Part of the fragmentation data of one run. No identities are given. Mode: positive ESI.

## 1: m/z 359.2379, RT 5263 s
[341.3278,100] [342.2087,51] [271.2193,29] [299.1122,24] [314.2802,21] [285.2158,17] [255.1943,17] [211.2281,16] [301.1035,15] [317.1304,15] [237.1307,15] [137.0648,11] [324.3485,11] [311.2379,10]

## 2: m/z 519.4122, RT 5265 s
[501.4408,100] [519.4141,79] [459.3236,40] [502.3517,24] [461.2904,23] [445.2513,17] [483.3710,14] [327.1790,13] [387.2078,12] [503.1707,12] [313.2261,10] [255.0879,10] [457.4473,10] [475.3552,10]

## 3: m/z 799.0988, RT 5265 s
[184.0719,100] [429.0622,36] [146.9809,27] [739.5570,15] [428.0647,11] [427.0626,9] [185.0751,9] [314.9193,8] [593.5882,7] [747.3734,6] [120.9653,6] [123.0413,6] [181.0822,6] [672.5560,5]

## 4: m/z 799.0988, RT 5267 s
[739.6458,100] [781.8386,79] [740.6544,55] [780.7795,45] [755.6525,31] [657.5757,20] [184.0419,18] [605.1757,16] [756.6222,13] [763.3898,13] [658.7402,12] [429.1821,11] [552.6107,10] [524.5546,10]

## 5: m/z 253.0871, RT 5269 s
[210.9805,100] [235.1540,49] [195.0434,17] [193.0062,16] [169.0040,10] [217.2144,8] [207.2295,8] [197.1505,4] [179.0896,4] [123.1275,3] [151.0623,3] [165.1231,3] [236.0802,2] [175.1426,2]

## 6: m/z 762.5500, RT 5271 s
[663.5437,100] [184.0048,42] [744.6653,9] [577.5372,9] [607.4261,8] [662.9097,6] [704.4497,4] [745.6096,4] [621.5985,3] [726.7296,3] [717.7634,3] [743.7581,2] [702.7324,2] [699.5100,2]

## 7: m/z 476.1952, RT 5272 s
[459.2092,100] [369.1157,27] [458.5514,25] [443.2422,9] [221.1524,9] [457.5499,8] [295.1349,7] [420.3176,4] [416.2599,4] [418.2692,3] [431.4009,3] [391.2776,2] [419.2966,2] [413.2943,2]

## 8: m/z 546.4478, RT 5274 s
[447.3529,100] [529.3975,30] [528.4668,23] [488.2516,5] [527.5598,5] [461.2626,5] [501.4099,3] [487.5590,3] [511.5823,3] [470.2110,3] [486.3233,3] [483.4883,2] [490.5150,2] [484.5230,2]

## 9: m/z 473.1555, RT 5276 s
[195.0346,100] [116.9673,41] [237.0816,12] [361.1541,9] [296.9389,9] [103.0747,9] [267.1187,9] [417.2187,7] [181.0818,6] [123.0409,5] [209.0766,5] [255.1197,3] [137.0565,3] [313.1588,3]

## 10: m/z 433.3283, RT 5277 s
[98.9837,100] [149.0225,36] [210.9486,15] [208.9515,12] [238.9978,3] [212.9455,2] [322.9142,2] [109.1008,1]

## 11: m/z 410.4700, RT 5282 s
[217.0273,100] [392.2991,77] [393.3294,35] [350.3775,25] [375.3019,11] [351.3075,9] [374.3212,9] [123.0541,8] [352.3824,7] [353.2159,7] [365.4030,6] [369.2245,6] [322.3446,5] [333.2922,5]

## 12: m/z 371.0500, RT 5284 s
[355.0972,100] [328.9903,25] [259.1175,17] [353.2027,12] [128.9962,6] [195.0667,6] [283.1067,4] [241.2346,4] [147.0151,4] [311.0564,4] [295.0059,2] [254.9450,2] [325.2325,2] [352.3381,2]

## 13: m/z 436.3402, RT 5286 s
[391.2630,100] [418.3698,18] [419.3126,10] [322.9737,5] [376.3087,4] [325.0407,4] [378.2968,4] [377.3153,3] [324.0542,3] [392.1939,2] [379.2903,2] [337.3431,2] [400.3331,2] [373.2162,2]

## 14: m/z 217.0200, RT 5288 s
[199.0582,100] [157.1574,97] [173.0720,70] [155.0769,50] [175.9465,44] [157.9478,35] [175.1355,34] [147.1382,22] [156.1433,16] [129.1088,15] [111.0760,13] [158.8531,12] [200.0619,12] [173.9976,7]

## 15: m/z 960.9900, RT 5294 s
[943.8552,100] [942.8678,55] [756.6351,25] [900.9352,22] [902.2229,18] [925.9846,18] [903.1553,15] [916.9222,15] [783.5704,15] [518.2444,12] [843.6774,10] [758.7424,8] [689.4329,8] [828.8053,8]

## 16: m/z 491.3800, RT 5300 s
[473.4575,100] [431.3141,37] [403.3770,17] [433.3900,17] [474.4162,17] [446.4525,16] [449.8516,13] [455.4044,12] [435.3492,10] [445.5461,9] [417.3506,9] [482.9926,8] [392.2520,8] [393.2871,6]

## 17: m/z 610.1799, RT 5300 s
[285.0078,100] [355.0673,75] [221.0828,53] [149.0439,46] [299.0600,43] [281.0495,29] [283.2614,26] [239.0932,24] [400.9825,23] [266.9973,15] [344.9743,15] [418.9918,15] [167.0544,12] [225.0418,7]

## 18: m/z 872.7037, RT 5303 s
[183.9999,100] [855.8094,26] [854.9337,25] [812.9332,25] [575.6269,21] [599.6333,14] [854.2982,11] [814.8446,9] [601.6643,9] [573.5630,9] [813.7731,8] [687.7040,8] [577.6205,7] [810.8757,5]

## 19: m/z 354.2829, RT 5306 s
[103.0902,100] [175.1212,69] [337.2665,29] [335.2029,1] [175.7921,1] [119.0346,1]

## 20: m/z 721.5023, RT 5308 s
[184.0720,100] [185.0757,16] [255.1164,3] [197.0779,2] [531.0867,2] [651.1160,2] [126.1445,2] [123.0407,2] [216.8983,2] [684.8637,2] [284.9530,2] [93.9785,2] [109.0337,2] [557.3310,2]

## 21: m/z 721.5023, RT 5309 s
[661.5135,100] [703.6440,73] [183.9732,70] [591.5098,28] [647.4779,28] [623.6035,27] [485.4172,25] [702.8740,23] [437.2767,21] [597.5978,18] [663.5873,17] [687.4938,14] [589.5072,14] [575.5085,13]

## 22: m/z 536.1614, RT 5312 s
[299.0599,100] [281.0494,73] [149.0439,55] [415.0341,44] [344.9741,24] [359.0263,17] [476.8677,14] [417.8547,13] [167.0543,13] [221.0827,11] [223.0618,11] [341.0157,11] [326.9636,7] [239.0933,6]

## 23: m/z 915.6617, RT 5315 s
[469.3742,100] [897.9718,9] [855.7776,6] [897.0681,5] [830.6217,5] [857.5959,4] [841.8036,3] [769.9894,3] [833.8873,2] [470.2798,2] [899.1296,2] [754.7217,2] [727.6989,2] [659.7614,2]

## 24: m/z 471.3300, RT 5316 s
[453.4214,100] [411.3471,62] [413.3652,41] [383.3365,35] [271.2255,33] [454.4707,30] [339.3008,26] [330.3575,25] [270.2765,22] [341.3171,21] [209.1392,20] [325.2558,18] [283.2294,17] [355.2346,16]

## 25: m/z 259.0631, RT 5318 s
[217.1540,100] [241.2135,77] [199.1547,52] [242.1696,36] [156.9766,29] [201.0844,19] [231.1685,18] [216.2745,15] [227.2288,14] [240.2422,13] [185.2197,11] [223.1259,10] [215.1440,10] [177.1008,10]

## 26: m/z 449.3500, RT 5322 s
[291.1501,100] [290.1601,97] [431.3677,88] [141.0736,74] [142.0938,62] [289.1024,49] [309.1958,46] [389.2135,33] [308.2069,32] [99.0810,27] [85.1164,24] [433.2292,16] [143.1055,15] [432.4295,14]

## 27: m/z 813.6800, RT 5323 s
[183.9440,100] [795.7181,39] [628.5985,29] [753.5994,14] [754.6545,8] [728.6285,7] [673.6462,6] [627.6498,5] [755.6782,5] [796.6924,5] [726.6260,3] [725.6445,3] [631.1986,2] [683.4678,2]

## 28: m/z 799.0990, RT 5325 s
[184.0721,100] [429.0633,35] [146.9810,22] [739.5582,12] [593.5886,10] [100.1117,10] [195.0995,7] [314.9233,7] [123.0410,7] [740.5618,6] [185.0768,6] [164.0055,6] [562.0007,6] [195.0278,6]

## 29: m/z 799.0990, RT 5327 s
[739.6324,100] [781.7288,63] [740.7533,59] [780.6844,40] [755.5247,24] [738.6985,21] [183.9773,18] [657.4333,17] [782.7523,11] [741.7054,10] [411.1190,10] [756.6437,10] [605.2107,9] [711.7479,9]

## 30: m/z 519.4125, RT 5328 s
[501.4856,100] [459.3446,52] [461.4639,26] [502.3896,24] [255.1947,19] [431.4119,18] [445.3233,16] [387.2741,15] [371.3052,14] [313.2463,13] [500.4434,12] [420.3992,11] [474.4043,10] [281.2466,10]

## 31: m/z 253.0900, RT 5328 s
[168.9830,100] [108.9259,48] [211.0295,26] [132.9621,16] [126.9364,13] [116.9673,7] [195.0351,6] [100.1116,5] [150.9725,5] [179.0668,5] [235.1660,4] [195.0991,3] [109.1007,3] [217.1578,3]

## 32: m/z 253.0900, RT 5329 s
[210.9573,100] [235.1638,57] [195.0360,23] [193.0367,21] [217.1413,15] [169.0636,8] [207.2308,7] [179.0304,6] [123.0988,4] [236.1312,4] [151.1224,4] [109.0605,3] [175.1550,3] [225.1805,3]

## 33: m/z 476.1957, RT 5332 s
[459.1126,100] [369.1099,24] [443.3199,6] [221.0651,6] [420.2672,4] [457.5561,4] [459.7357,4] [295.1317,4] [416.5036,3] [418.2898,3] [417.3957,2] [431.3712,2] [419.3661,2] [369.7521,2]

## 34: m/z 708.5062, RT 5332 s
[551.3246,100] [607.3873,67] [495.2628,65] [514.8849,31] [184.0719,30] [622.8028,16] [448.8029,15] [663.4494,15] [542.8787,13] [540.8839,12] [558.9482,8] [185.0757,8] [532.8974,7] [516.8986,7]

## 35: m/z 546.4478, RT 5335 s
[447.3657,100] [529.3824,37] [528.5236,28] [511.1732,7] [501.3761,5] [527.5764,4] [488.2559,3] [486.5195,3] [461.4103,3] [483.4038,2] [448.2156,2] [504.5274,2] [416.3103,2] [510.2796,2]

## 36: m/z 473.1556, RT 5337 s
[195.0346,100] [116.9673,37] [237.0813,13] [103.0747,10] [417.2188,7] [361.1537,7] [296.9411,6] [255.1199,5] [209.0764,5] [267.1193,5] [123.0413,5] [325.1608,4] [193.0832,4] [305.0904,4]

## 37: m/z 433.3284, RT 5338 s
[98.9837,100] [149.0224,35] [210.9490,14] [208.9517,10] [238.9985,3] [212.9460,2] [123.0409,2] [197.0775,1] [100.9874,1] [322.9149,1] [393.1357,1]

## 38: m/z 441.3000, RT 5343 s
[423.3792,100] [381.2206,67] [283.2248,62] [424.3259,60] [311.2127,49] [269.1205,39] [315.2589,35] [405.2589,33] [309.2139,32] [367.0933,31] [353.2399,30] [253.1668,29] [255.1580,26] [237.1646,25]

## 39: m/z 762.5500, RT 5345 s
[663.4691,100] [183.9787,45] [607.4290,8] [744.7280,7] [577.6520,7] [702.6875,3] [743.9207,3] [184.9158,3] [745.6117,3] [621.5929,2] [704.5598,2] [719.7023,2] [664.9280,2] [717.6840,2]

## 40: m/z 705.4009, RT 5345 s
[184.0721,100] [259.0632,83] [327.0755,15] [453.2173,13] [469.3294,12] [123.0408,12] [181.0827,12] [195.0990,11] [185.0762,8] [441.2399,6] [100.1110,6] [705.3956,6] [512.9093,5] [346.0744,5]

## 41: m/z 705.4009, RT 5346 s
[469.3101,100] [259.0015,65] [687.5457,17] [579.3852,10] [645.6132,8] [184.0644,7] [686.7544,6] [669.5797,4] [631.2673,4] [647.5928,4] [517.3553,3] [575.4401,3] [688.6287,3] [615.4531,2]

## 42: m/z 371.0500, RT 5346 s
[195.0347,100] [116.9673,15] [329.0054,12] [310.9949,10] [268.9479,8] [355.0675,8] [285.0079,7] [371.0522,5] [353.0414,4] [159.0137,2] [106.0857,2] [192.8961,2] [252.9528,2] [149.0439,2]

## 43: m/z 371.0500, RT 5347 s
[355.1058,100] [329.0033,19] [259.1784,15] [353.2215,10] [195.0466,5] [241.1512,5] [128.9721,4] [146.9950,4] [283.0443,4] [311.1956,4] [295.0164,2] [255.1043,2] [352.2937,2] [328.2681,2]

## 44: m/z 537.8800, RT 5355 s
[521.1398,100] [520.0347,86] [505.1124,34] [478.8980,28] [503.9886,21] [281.0802,20] [477.5569,17] [282.1059,16] [419.8198,13] [282.9905,11] [480.1675,4] [363.3862,4] [481.1436,3] [502.5151,3]

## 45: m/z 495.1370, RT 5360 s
[259.0633,100] [439.2004,18] [383.1385,10] [217.0164,2] [327.0766,2] [156.9599,1]

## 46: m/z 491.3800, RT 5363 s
[473.3782,100] [431.2922,45] [433.3319,19] [403.2866,13] [474.3484,11] [483.0016,11] [455.2843,11] [417.2429,11] [449.6793,11] [435.0343,10] [392.2568,8] [391.3594,7] [329.2229,6] [333.2406,6]

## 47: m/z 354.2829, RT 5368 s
[103.0664,100] [175.0527,70] [337.2162,30] [336.3815,7] [335.3173,2] [175.8002,1] [294.2344,1]

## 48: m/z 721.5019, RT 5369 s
[184.0720,100] [185.0754,15] [181.0798,2] [269.1331,2] [248.1172,2] [332.1732,2] [559.2451,2] [640.6927,2] [265.9776,2] [527.5812,2] [499.1884,2]

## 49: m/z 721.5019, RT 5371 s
[703.5753,100] [661.5352,69] [184.0601,61] [623.6213,24] [591.2939,24] [702.8811,20] [578.6781,19] [533.4766,19] [597.5787,18] [704.5254,17] [663.5940,15] [195.0870,14] [185.0531,14] [443.2242,14]

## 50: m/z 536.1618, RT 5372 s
[299.0600,100] [281.0495,82] [149.0439,62] [415.0342,47] [344.9743,25] [417.8545,18] [476.8676,16] [359.0265,15] [167.0544,12] [223.0622,12] [221.0827,11] [341.0160,10] [326.9631,6] [320.9176,5]

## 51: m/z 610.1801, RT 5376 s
[355.0676,100] [285.0079,41] [221.0828,31] [299.0599,22] [149.0439,18] [239.0933,16] [281.0495,15] [400.9823,14] [283.2613,12] [415.0340,9] [344.9747,7] [418.9939,7] [266.9970,5] [225.0414,4]

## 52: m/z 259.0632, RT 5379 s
[216.9912,100] [241.1126,78] [242.1546,46] [199.1379,32] [157.0291,29] [203.1335,24] [185.1415,23] [175.1263,20] [227.1115,17] [158.9361,15] [189.2048,13] [150.9956,12] [199.9303,11] [230.2913,10]

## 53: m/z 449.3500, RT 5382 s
[123.1159,100] [149.0222,96] [431.3061,73] [150.0258,68] [109.1002,48] [389.2275,40] [111.1170,37] [361.2993,35] [95.0856,34] [169.8627,32] [121.1008,32] [97.1010,30] [389.2688,27] [101.9455,27]

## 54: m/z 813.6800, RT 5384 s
[184.0030,100] [795.7554,31] [628.6447,27] [754.6711,9] [728.5367,8] [753.7035,7] [795.0375,5] [673.5977,5] [796.6967,4] [725.8798,4] [755.6556,3] [726.6525,3] [777.7697,3] [751.8896,2]

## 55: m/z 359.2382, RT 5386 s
[359.2379,100] [341.3115,73] [342.2886,32] [211.0879,16] [314.2057,16] [299.1805,16] [271.1070,15] [123.0080,12] [313.2292,11] [273.2668,8] [296.2079,8] [323.2353,8] [197.2231,8] [255.2045,7]

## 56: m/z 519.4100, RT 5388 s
[501.3628,100] [459.3630,34] [461.4043,26] [502.4781,23] [445.2578,20] [431.3939,16] [313.2181,15] [474.4413,14] [255.0914,13] [371.2725,12] [387.3293,12] [327.2651,11] [281.1432,11] [473.3961,10]

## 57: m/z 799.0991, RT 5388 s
[184.0721,100] [429.0634,32] [146.9812,18] [739.5592,14] [195.0980,9] [428.0684,9] [593.5839,8] [314.9158,8] [100.1118,7] [123.0411,7] [185.0758,7] [269.7107,6] [427.0621,6] [387.6752,6]

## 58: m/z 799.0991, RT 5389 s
[739.6754,100] [781.7931,62] [740.6183,30] [780.7415,28] [755.5693,24] [738.8708,14] [741.6810,14] [657.6838,14] [429.1587,12] [711.7158,11] [184.0339,10] [655.6193,9] [683.5916,9] [605.1885,8]

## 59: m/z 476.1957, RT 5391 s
[459.0964,100] [369.1226,24] [457.8477,6] [221.0698,6] [295.0278,5] [420.2791,5] [443.2014,3] [416.3615,3] [418.3113,2] [419.2992,2] [431.2967,2] [123.0472,1] [441.3268,1] [388.3475,1]

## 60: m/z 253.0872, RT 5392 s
[108.9259,100] [168.9829,48] [132.9621,25] [116.9673,13] [126.9364,11] [211.0295,8] [109.1005,6] [95.0851,5] [100.1116,5] [195.0986,4] [149.1317,4] [123.0796,4] [179.0669,3] [195.0347,3]

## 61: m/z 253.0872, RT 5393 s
[210.9659,100] [235.1330,54] [195.1028,20] [193.0277,19] [168.9467,11] [217.1242,10] [207.1557,7] [197.0816,5] [179.0742,5] [123.1494,4] [151.1384,3] [175.0216,3] [236.0771,2] [165.0889,2]

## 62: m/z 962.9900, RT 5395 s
[944.8660,100] [945.9386,77] [905.0000,43] [903.7606,33] [927.9093,29] [902.9492,27] [926.7739,26] [687.5848,17] [935.3689,14] [757.6143,13] [664.4569,12] [882.0681,12] [650.2518,11] [954.5654,11]

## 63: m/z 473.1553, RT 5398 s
[195.0346,100] [116.9673,34] [237.0813,14] [267.1189,10] [103.0747,10] [296.9400,9] [361.1556,8] [209.0773,7] [123.0408,7] [255.1196,6] [305.0920,5] [417.2155,4] [181.0816,4] [137.0559,4]

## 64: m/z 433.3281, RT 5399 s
[98.9837,100] [149.0224,36] [210.9487,16] [208.9516,13] [238.9985,5] [320.9178,2] [212.9435,2] [109.1009,2] [123.0409,1] [271.1134,1] [333.1526,1] [208.0086,1] [117.9669,1] [409.7568,1]

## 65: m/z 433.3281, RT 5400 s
[275.0665,100] [289.0489,97] [320.8877,63] [127.0461,60] [141.0487,59] [322.8901,42] [293.0903,28] [307.1649,28] [415.3254,27] [99.1093,18] [148.9214,17] [318.9156,9] [416.3045,7] [375.1823,7]

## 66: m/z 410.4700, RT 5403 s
[392.3134,100] [216.9778,94] [393.2946,43] [350.1557,31] [365.3175,12] [325.1338,12] [351.1861,12] [352.2032,11] [100.1125,9] [353.3371,9] [375.2942,9] [369.1456,7] [308.2942,6] [322.3376,6]

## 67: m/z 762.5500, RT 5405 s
[663.4603,100] [183.9382,48] [607.3868,12] [744.6510,10] [577.5847,8] [745.5090,5] [702.5488,5] [184.9136,4] [664.3090,4] [719.7225,3] [506.2757,2] [621.5870,2] [727.8087,2] [704.6050,2]

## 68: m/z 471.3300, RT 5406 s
[453.3470,100] [411.3121,42] [413.3037,32] [454.3201,32] [271.1937,29] [270.2579,27] [383.2783,25] [331.2162,24] [283.2323,23] [341.1833,20] [281.3122,20] [209.0949,18] [397.2763,18] [462.7122,17]

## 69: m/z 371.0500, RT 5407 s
[355.0840,100] [329.0059,24] [259.1181,17] [353.1947,11] [355.6914,6] [241.1274,6] [129.0068,5] [194.9797,5] [146.9942,5] [283.0420,4] [311.1437,4] [352.2649,3] [295.0141,3] [268.2152,2]

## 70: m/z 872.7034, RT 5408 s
[184.0094,100] [855.8582,40] [854.8551,29] [812.7740,18] [575.6296,16] [814.8053,12] [599.6304,11] [813.7632,10] [687.7869,9] [573.5894,8] [601.6364,7] [829.5435,6] [854.0229,6] [784.9281,6]

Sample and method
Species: Mus musculus
MS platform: LTQ Orbitrap Velos
Preparation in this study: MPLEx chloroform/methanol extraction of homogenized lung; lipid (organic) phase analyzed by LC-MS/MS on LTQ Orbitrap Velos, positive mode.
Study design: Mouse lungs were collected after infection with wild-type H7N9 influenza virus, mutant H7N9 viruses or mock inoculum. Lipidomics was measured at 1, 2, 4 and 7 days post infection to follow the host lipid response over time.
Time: 7 days
Method: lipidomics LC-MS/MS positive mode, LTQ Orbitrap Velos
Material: lung
Project: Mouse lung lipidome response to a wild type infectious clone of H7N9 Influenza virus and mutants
